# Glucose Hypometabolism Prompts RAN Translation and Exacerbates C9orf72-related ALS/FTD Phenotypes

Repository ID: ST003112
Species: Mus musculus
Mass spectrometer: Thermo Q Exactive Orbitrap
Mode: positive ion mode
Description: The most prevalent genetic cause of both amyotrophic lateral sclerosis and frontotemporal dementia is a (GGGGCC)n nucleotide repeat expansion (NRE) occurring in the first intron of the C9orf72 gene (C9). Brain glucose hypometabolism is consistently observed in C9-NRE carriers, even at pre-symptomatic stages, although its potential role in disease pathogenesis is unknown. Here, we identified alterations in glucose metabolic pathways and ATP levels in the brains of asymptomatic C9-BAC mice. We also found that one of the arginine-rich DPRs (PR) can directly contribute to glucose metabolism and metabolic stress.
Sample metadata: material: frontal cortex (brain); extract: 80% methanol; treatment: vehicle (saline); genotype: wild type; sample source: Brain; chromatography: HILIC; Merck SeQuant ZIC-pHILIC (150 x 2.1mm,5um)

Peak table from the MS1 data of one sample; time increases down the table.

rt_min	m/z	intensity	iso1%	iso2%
11.91	250.091	1.3e5	-	-
11.91	148.055	1.1e5	-	-
11.91	346.125	7.7e4	-	-
11.91	245.056	6.5e4	-	-
11.91	701.095	6.0e4	-	-
11.91	134.050	4.4e4	-	-
11.91	269.073	4.2e4	-	-
11.91	150.058	4.2e4	-	-
11.91	134.039	4.0e4	-	-
11.93	120.065	3.8e5	-	-
11.93	255.064	2.0e5	-	-
11.93	292.113	1.2e5	-	-
11.93	122.027	1.1e5	-	-
11.93	257.089	6.7e4	-	-
11.93	684.253	6.0e4	-	-
11.93	250.998	5.4e4	-	-
11.93	339.055	5.3e4	-	-
11.93	323.108	5.3e4	-	-
11.93	209.058	5.2e4	-	-
11.93	228.122	5.0e4	-	-
11.93	272.979	4.9e4	-	-
11.93	157.097	4.9e4	-	-
11.93	102.066	3.9e4	-	-
11.93	330.984	3.7e4	-	-
11.93	409.124	2.9e4	-	-
11.93	130.045	2.8e4	-	-
11.95	317.073	2.4e5	-	-
11.95	175.071	2.2e5	-	-
11.95	157.060	1.8e5	-	-
11.95	187.071	1.3e5	-	-
11.95	230.042	1.3e5	-	-
11.95	276.155	1.2e5	-	-
11.95	199.034	1.2e5	-	-
11.95	166.086	1.1e5	-	-
11.95	297.980	1.0e5	-	-
11.95	182.063	9.8e4	-	-
11.95	206.065	9.6e4	-	-
11.95	217.081	9.4e4	-	-
11.95	74.023	8.6e4	-	-
11.95	145.097	5.8e4	-	-
11.95	185.114	5.6e4	-	-
11.95	156.026	5.3e4	-	-
11.95	176.961	4.2e4	-	-
11.95	256.165	4.1e4	-	-
11.95	184.027	4.0e4	-	-
11.95	339.068	3.9e4	-	-
11.95	162.022	3.8e4	-	-
11.95	159.076	3.6e4	-	-
11.95	131.118	3.5e4	-	-
11.95	364.993	3.1e4	-	-
11.95	77.021	3.0e4	-	-
11.95	568.136	2.8e4	-	-
11.97	330.072	3.7e5	12	-
11.97	276.014	1.6e5	-	-
11.97	262.139	1.4e5	-	-
11.97	285.120	1.1e5	-	-
11.97	400.243	1.0e5	-	-
11.97	241.985	1.0e5	-	-
11.97	564.097	9.8e4	-	-
11.97	177.052	7.6e4	-	-
11.97	193.081	7.6e4	-	-
11.97	254.032	7.3e4	-	-
11.97	484.275	6.9e4	-	-
11.97	582.059	5.6e4	-	-
11.97	126.091	5.2e4	-	-
11.97	273.118	4.9e4	-	-
11.97	296.054	4.4e4	-	-
11.97	188.091	2.8e4	-	-
11.99	304.161	1.9e5	-	-
11.99	395.066	9.7e4	-	-
11.99	342.068	7.4e4	-	-
11.99	133.105	7.2e4	-	-
11.99	164.143	6.6e4	-	-
11.99	79.990	6.1e4	-	-
11.99	162.123	6.0e4	-	-
11.99	210.075	4.6e4	-	-
11.99	260.034	4.4e4	-	-
11.99	146.165	2.7e4	-	-
12.01	191.066	3.8e5	-	-
12.01	309.164	1.0e5	-	-
12.01	194.048	8.8e4	-	-
12.01	174.127	7.5e4	-	-
12.01	346.046	6.5e4	-	-
12.01	500.090	6.0e4	-	-
12.01	389.131	5.4e4	-	-
12.01	389.048	5.2e4	-	-
12.01	267.097	4.3e4	-	-
12.01	466.060	4.1e4	-	-
12.01	346.160	3.6e4	-	-
12.01	98.060	3.2e4	-	-
12.01	168.076	2.9e4	-	-
12.01	198.111	2.6e4	-	-
12.03	290.134	1.3e5	-	-
12.03	212.043	1.2e5	-	-
12.03	569.054	9.6e4	-	-
12.03	198.055	5.5e4	-	-
12.03	347.024	5.4e4	-	-
12.03	213.048	5.2e4	-	-
12.03	154.086	4.8e4	-	-
12.03	82.048	4.0e4	-	-
